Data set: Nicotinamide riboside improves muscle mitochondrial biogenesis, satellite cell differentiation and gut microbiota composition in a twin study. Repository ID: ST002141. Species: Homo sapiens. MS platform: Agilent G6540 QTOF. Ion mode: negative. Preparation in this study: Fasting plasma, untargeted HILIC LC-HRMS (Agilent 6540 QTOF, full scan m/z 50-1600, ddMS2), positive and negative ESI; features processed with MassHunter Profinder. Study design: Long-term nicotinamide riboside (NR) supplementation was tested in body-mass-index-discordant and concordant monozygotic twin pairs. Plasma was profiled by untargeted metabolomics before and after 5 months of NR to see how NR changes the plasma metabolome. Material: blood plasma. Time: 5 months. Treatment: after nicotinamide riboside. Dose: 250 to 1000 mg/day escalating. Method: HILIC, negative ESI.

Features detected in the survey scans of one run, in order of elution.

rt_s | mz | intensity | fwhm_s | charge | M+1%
429 | 843.001 | 1.1e3 | 19 | - | -
430 | 344.988 | 1.2e3 | 3 | - | -
431 | 661.000 | 1.4e3 | 38 | - | -
431 | 336.991 | 1.3e3 | 23 | - | -
431 | 560.991 | 1.1e3 | 12 | - | -
431 | 230.987 | 1.3e3 | 24 | - | -
431 | 819.000 | 1.1e3 | 82 | - | -
431 | 370.990 | 1.1e3 | 6 | - | -
431 | 170.989 | 1.1e3 | 32 | - | -
432 | 787.003 | 1.3e3 | 26 | - | -
432 | 464.991 | 1.2e3 | 7 | - | -
432 | 707.000 | 1.1e3 | 37 | - | -
433 | 1029.006 | 1.1e3 | 32 | - | -
433 | 759.005 | 1.1e3 | 6 | - | -
433 | 259.001 | 1.5e3 | 26 | - | -
433 | 392.986 | 1.4e3 | 6 | - | -
433 | 496.991 | 1.3e3 | 2 | - | -
433 | 506.991 | 1.3e3 | 41 | - | -
433 | 692.999 | 1.2e3 | 24 | - | -
433 | 821.004 | 1.1e3 | 48 | - | -
434 | 604.991 | 1.2e3 | 6 | - | -
434 | 292.987 | 1.2e3 | 12 | - | -
434 | 526.990 | 1.2e3 | 21 | - | -
434 | 691.003 | 1.2e3 | 7 | - | -
434 | 659.001 | 1.2e3 | 10 | - | -
435 | 781.000 | 1.1e3 | 50 | - | -
435 | 563.002 | 1.1e3 | 9 | - | -
436 | 252.989 | 1.1e3 | 9 | - | -
436 | 208.987 | 1.1e3 | 2 | - | -
437 | 468.989 | 1.5e3 | 15 | - | -
437 | 240.990 | 1.2e3 | 21 | - | -
437 | 717.002 | 1.1e3 | 8 | - | -
438 | 236.981 | 1.3e3 | 8 | - | -
438 | 540.989 | 1.2e3 | 6 | - | -
438 | 442.986 | 1.2e3 | 5 | - | -
440 | 675.000 | 1.1e3 | 17 | - | -
441 | 146.938 | 1.3e3 | 12 | - | -
441 | 320.999 | 1.2e3 | 14 | - | -
441 | 256.984 | 1.2e3 | 6 | - | -
441 | 412.991 | 1.3e3 | 17 | - | -
